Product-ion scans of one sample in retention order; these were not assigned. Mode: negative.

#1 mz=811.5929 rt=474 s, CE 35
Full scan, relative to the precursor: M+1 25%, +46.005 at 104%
315.0474:100 636.7332:86 420.3869:84 454.0335:81 201.0440:80 295.1676:80 236.7394:76 155.1103:74 241.0952:73 133.1154:56 92.0577:40

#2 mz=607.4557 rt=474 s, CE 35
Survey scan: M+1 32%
529.4611:100 179.1310:37 414.3214:33 197.0665:31 302.7870:29 127.0254:29 144.1419:28 569.0616:27 75.9367:27

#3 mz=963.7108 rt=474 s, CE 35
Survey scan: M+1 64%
255.2315:100 293.2106:64 295.2264:28 291.1949:23 281.2470:18 309.2054:15 253.2160:10 277.2154:7 279.2315:6 482.7404:5 732.2888:5 284.0636:5 294.0752:4 398.3053:4 211.8909:4 178.0788:4 223.8240:4 167.1445:4 107.9377:3

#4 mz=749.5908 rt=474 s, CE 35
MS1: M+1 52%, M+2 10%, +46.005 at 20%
125.0964:100 526.3810:31 187.0963:29 512.3648:25 281.2467:25 241.2157:22 486.3492:19 485.3464:15 126.0997:15 261.1337:14 255.2313:13 282.2512:12 268.2345:11 609.2056:11 586.7901:10 610.1702:10 243.1228:10 695.8931:9 338.8658:9 138.9773:8 194.2230:8 156.0820:7 106.8975:6 122.0120:6 98.9855:6 97.0653:5 103.1428:5 89.8690:4

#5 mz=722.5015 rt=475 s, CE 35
100.9334:100 122.1314:58 379.7219:56 179.0785:54 158.9753:52 102.0046:49

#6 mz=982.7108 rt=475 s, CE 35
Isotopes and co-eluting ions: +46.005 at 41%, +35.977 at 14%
295.7103:100 366.0242:74 295.2240:69 291.9091:60 461.1872:59 144.9920:52 152.1634:51 160.1616:50 101.9988:41 108.0008:37

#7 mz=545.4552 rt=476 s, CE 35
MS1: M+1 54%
545.4559:100 487.4149:16 499.3068:16 481.2966:10 327.0416:8 85.0098:7 131.0839:6 228.9467:6 248.1903:6 224.8758:6 135.8545:6

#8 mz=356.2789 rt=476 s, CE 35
356.2794:100 174.9568:28 278.2002:25 118.9092:25 62.0576:23

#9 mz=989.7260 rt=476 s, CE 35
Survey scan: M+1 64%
281.2469:100 293.2103:54 295.2258:23 309.2054:14 291.1951:12 277.2159:6 279.2307:5 558.0938:3 652.1122:3 677.1849:3 234.1483:3 183.1150:3 156.1073:3 137.9492:2 141.1814:2 119.1048:2 108.9992:2 109.9314:2

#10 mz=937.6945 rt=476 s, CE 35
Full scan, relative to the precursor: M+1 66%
891.6210:100 253.2155:88 255.2318:64 281.2460:48 733.5170:36 344.8820:34 414.9562:34 786.3158:33 305.2277:31 269.7811:31 761.7134:31 180.9922:30 185.8414:30 206.7918:29 115.0757:27 159.1694:24 144.9901:24 107.0374:23 102.0273:21

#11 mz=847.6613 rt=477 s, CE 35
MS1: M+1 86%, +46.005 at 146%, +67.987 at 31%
847.6622:100 787.6290:51 281.2467:26 181.1222:20 168.0424:12 555.3880:12 309.2773:10 255.2312:10 702.2437:8 411.8672:8 735.0720:8 252.9843:7 768.1301:7 163.1009:7 154.1997:6 155.0775:6 143.8964:5 110.0369:5 113.8886:5 108.9997:4 99.0349:4

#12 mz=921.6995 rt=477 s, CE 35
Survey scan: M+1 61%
743.6061:100 646.9456:47 642.5993:46 873.5179:44 875.6964:43 633.5517:39 278.7368:38 242.9972:31 205.1237:29 107.0009:20 104.9048:20

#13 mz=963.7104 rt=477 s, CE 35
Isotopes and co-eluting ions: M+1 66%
255.2315:100 293.2105:52 295.2261:24 309.2055:20 281.2474:18 291.1953:16 237.7789:7 279.2302:7 814.4623:6 204.0427:6 264.9885:6 249.7260:6 238.2305:5 280.7719:5 113.0966:5

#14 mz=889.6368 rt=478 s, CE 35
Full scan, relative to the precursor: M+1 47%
821.6454:100 889.6363:95 281.2465:71 825.6244:68 232.7319:67 255.2321:64 568.1353:62 308.7081:58 300.8627:53 723.4952:52 171.9053:52 319.9062:51 437.2624:50 287.8892:50 237.0444:48 275.0526:47 167.9385:43 114.9258:41 113.0727:41 152.8571:36 123.9790:34 97.8789:28

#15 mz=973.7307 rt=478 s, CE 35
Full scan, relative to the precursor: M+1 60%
281.2469:100 279.2315:34 795.5606:31 779.8438:28 455.8668:25 587.1718:25 403.7354:24 226.1421:24 410.3088:24 286.8521:23 382.4499:22 158.8282:19 121.9045:18 108.0590:16 104.1298:14 113.8408:13

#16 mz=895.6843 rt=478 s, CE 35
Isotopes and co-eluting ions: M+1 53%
784.3712:100 666.1420:92 727.9645:89 650.1924:85 173.8365:85 444.7277:84 246.1098:74 236.1282:70 103.0705:57 134.1674:56 112.8773:50

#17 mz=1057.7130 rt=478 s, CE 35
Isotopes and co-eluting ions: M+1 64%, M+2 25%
112.9850:100 274.3394:10 308.8138:10 341.3531:9 277.0099:9 450.8183:9 447.2339:9 370.2516:9 385.8245:9 447.2747:9 527.0388:8 600.7656:8 139.0989:7 140.0662:6 113.9582:6

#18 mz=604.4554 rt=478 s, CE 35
356.2792:100 438.5220:9 295.2407:8 343.3275:7 189.2202:7 127.1433:7 218.7952:7 245.9846:6 105.0909:6

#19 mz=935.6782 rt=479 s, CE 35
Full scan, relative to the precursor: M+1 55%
115.0757:100 281.2473:85 763.6058:85 255.2314:82 253.2159:45 793.6179:43 125.0965:39 525.3784:21 499.3639:20 207.1152:15 227.2012:15 540.0123:14 298.1048:14 495.3229:14 188.1847:12 145.0618:11 114.8541:11 140.8189:9 99.0607:7

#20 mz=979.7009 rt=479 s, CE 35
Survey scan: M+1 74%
255.2313:100 281.2468:69 295.2261:50 293.2105:35 171.1014:28 309.2051:21 307.1898:21 723.7432:16 329.8405:16 279.2323:15 548.6722:15 300.0408:15 228.1037:13 180.1008:13 176.0924:13 112.9142:10 104.8783:9 107.0700:9

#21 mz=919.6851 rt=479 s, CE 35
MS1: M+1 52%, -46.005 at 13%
741.6042:100 873.6965:29 281.2468:12 413.4715:10 419.4589:9 264.8070:9 548.4345:9 856.5620:9 768.0381:9 227.0662:8 294.9288:8 267.0986:8 166.8481:7 228.7417:7 130.8580:6 99.9954:6

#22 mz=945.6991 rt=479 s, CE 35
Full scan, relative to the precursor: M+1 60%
281.2467:100 255.2310:66 806.1561:46 317.9485:41 301.6836:40 813.9365:40 377.0499:38 436.4470:37 146.9310:36 495.6659:36 284.7744:33 160.1248:32 174.0468:31 292.2145:31 122.9777:28 158.0829:27 122.0090:22 101.1323:21

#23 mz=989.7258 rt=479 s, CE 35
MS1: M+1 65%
281.2469:100 293.2105:49 295.2263:18 309.2051:12 291.1948:12 279.2308:4 277.2154:4 925.7098:3 551.2149:3 861.4291:3 828.4202:3 524.3762:3 575.4637:3 257.7913:2 204.0930:2 266.8480:2 253.2306:2 161.0674:2 138.1128:2 147.0961:2 112.9849:2 165.1281:2 155.9564:2 124.1518:2

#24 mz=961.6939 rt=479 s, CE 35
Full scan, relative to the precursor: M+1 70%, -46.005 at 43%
281.2469:100 525.3761:54 115.0757:49 789.6230:47 125.0964:33 255.2308:27 253.2159:27 897.6769:24 907.7380:17 279.2310:16 515.0406:15 816.9550:15 247.8216:13 337.0273:13 145.0865:12 208.8474:10 153.8836:10 180.1575:10 137.0600:10 112.9854:9 127.1125:8 115.9430:8 110.1054:7

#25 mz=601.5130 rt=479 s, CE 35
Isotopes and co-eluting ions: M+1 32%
598.6456:100 418.0135:97 403.3702:90 533.3186:87 304.3797:87 243.2649:82

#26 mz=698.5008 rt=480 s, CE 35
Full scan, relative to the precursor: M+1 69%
158.9758:100 100.9338:98 115.9209:56 401.8642:11 246.2386:11 148.9246:11 531.8713:10

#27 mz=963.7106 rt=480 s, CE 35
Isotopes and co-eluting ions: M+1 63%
255.2314:100 293.2105:46 295.2260:21 291.1946:17 309.2049:14 281.2472:13 253.2155:7 899.6935:6 277.2153:5 279.2303:5 603.4075:5 290.8926:4 268.7683:4 417.9499:4 282.2498:3 171.1017:3 560.4078:3 125.0963:3 215.9441:3 152.8651:3 172.9447:3 153.0905:3 131.0638:3 97.1214:2 101.0342:2

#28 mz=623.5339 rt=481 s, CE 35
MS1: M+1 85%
84.0086:100 538.5170:97 513.7215:44 408.0513:38

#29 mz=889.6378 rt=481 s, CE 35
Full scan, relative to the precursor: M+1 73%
255.2313:100 281.2469:79 863.9505:70 761.0749:69 584.5610:65 515.5760:62 354.9219:59 270.0958:58 306.9526:53 234.8357:51 123.9941:41

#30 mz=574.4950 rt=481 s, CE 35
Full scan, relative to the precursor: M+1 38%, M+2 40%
327.0794:100 439.9735:97 317.0116:92 97.8801:92 286.2494:91 100.0957:87 126.8461:83

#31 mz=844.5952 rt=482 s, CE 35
844.5988:100 571.0004:36 555.2842:34 776.6107:32 702.6853:31 752.3624:31 240.9787:31 380.6580:29 531.9173:27 184.0228:25 125.0964:22 153.0985:21 136.8444:21 151.1305:21

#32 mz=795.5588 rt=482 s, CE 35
749.5902:100 125.0963:40 281.2468:31 485.3461:28 241.2158:22 187.0962:20 255.2313:19 525.3771:17 499.3622:13 511.3626:13 243.1222:11 261.1327:10 267.2308:9 269.2464:3 714.5884:3 611.3690:3 155.0343:2 307.9313:2 97.0652:2 111.0443:2 98.0643:2

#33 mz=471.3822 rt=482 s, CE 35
471.3822:100 139.0061:27 255.1077:9 387.9174:8 319.7744:8 105.9399:7

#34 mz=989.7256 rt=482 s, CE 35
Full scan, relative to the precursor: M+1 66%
281.2468:100 293.2103:48 295.2257:25 291.1945:15 309.2057:10 277.2150:8 247.2062:4 307.8030:4 635.6287:4 112.9847:3 304.7902:3 427.7773:3 437.4138:3 415.1612:3 481.0328:3 446.3661:3 139.9705:3 160.0874:3 128.9234:2

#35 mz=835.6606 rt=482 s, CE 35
699.5580:100 789.6097:62 835.6590:40 281.2469:13 197.1174:9 215.1282:7 525.3773:6 642.6465:6 509.8783:5 153.1277:5 178.0672:5 149.8226:4 125.0967:4 142.0551:3 98.0172:3

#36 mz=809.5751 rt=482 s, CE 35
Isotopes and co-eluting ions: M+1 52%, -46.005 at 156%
764.6119:100 255.2312:63 528.3977:42 215.1274:33 197.1177:23 595.3755:21 225.1120:21 487.2776:20 153.1273:19 298.8035:19 228.0169:18 170.9621:16 126.0990:16

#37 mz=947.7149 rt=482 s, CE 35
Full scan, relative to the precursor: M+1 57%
255.2318:100 293.2109:45 281.2472:40 295.2257:38 613.6924:22 813.0336:21 530.6556:21 812.1212:20 360.3126:20 174.9550:17 215.0796:16 174.1552:16 119.9952:14 121.9348:12 128.0020:12 105.9860:11

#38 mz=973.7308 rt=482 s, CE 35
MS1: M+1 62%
281.2473:100 795.5633:44 293.2110:41 295.2266:37 777.5475:31 909.6440:27 281.2310:21 758.4133:15 615.6928:15 620.9123:14 377.1730:14 224.0631:13 214.0441:13 121.9271:12 113.0241:11 159.9322:11 143.0880:10 120.0269:10 124.1036:10 117.9273:9

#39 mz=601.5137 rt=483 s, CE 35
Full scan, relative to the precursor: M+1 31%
591.2123:100 77.9899:93 372.2261:85 199.0143:84 555.3220:82 236.2399:76 363.9464:75 150.1281:74 540.9376:74 251.8371:73

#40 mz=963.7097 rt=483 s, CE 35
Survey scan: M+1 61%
255.2314:100 293.2108:52 295.2263:41 281.2468:35 291.1946:16 253.2162:14 309.2036:13 277.2163:10 185.1176:9 617.9330:8 959.4514:8 798.0818:7 196.2281:7 279.6957:7 171.1014:7 279.2322:6 209.9437:6 196.2175:6 142.1790:5 117.9276:5

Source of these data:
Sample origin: Homo sapiens
Instrument: Obitrap ID-X Tribrid
Study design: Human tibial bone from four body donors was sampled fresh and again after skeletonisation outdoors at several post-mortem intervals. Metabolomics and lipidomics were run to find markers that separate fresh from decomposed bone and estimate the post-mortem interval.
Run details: decomposition stage: Skeletonised; time: 872 days post-mortem; material: tibial bone; clinical group: deceased body donor; method: HILIC, negative ESI, metabolomics
Study: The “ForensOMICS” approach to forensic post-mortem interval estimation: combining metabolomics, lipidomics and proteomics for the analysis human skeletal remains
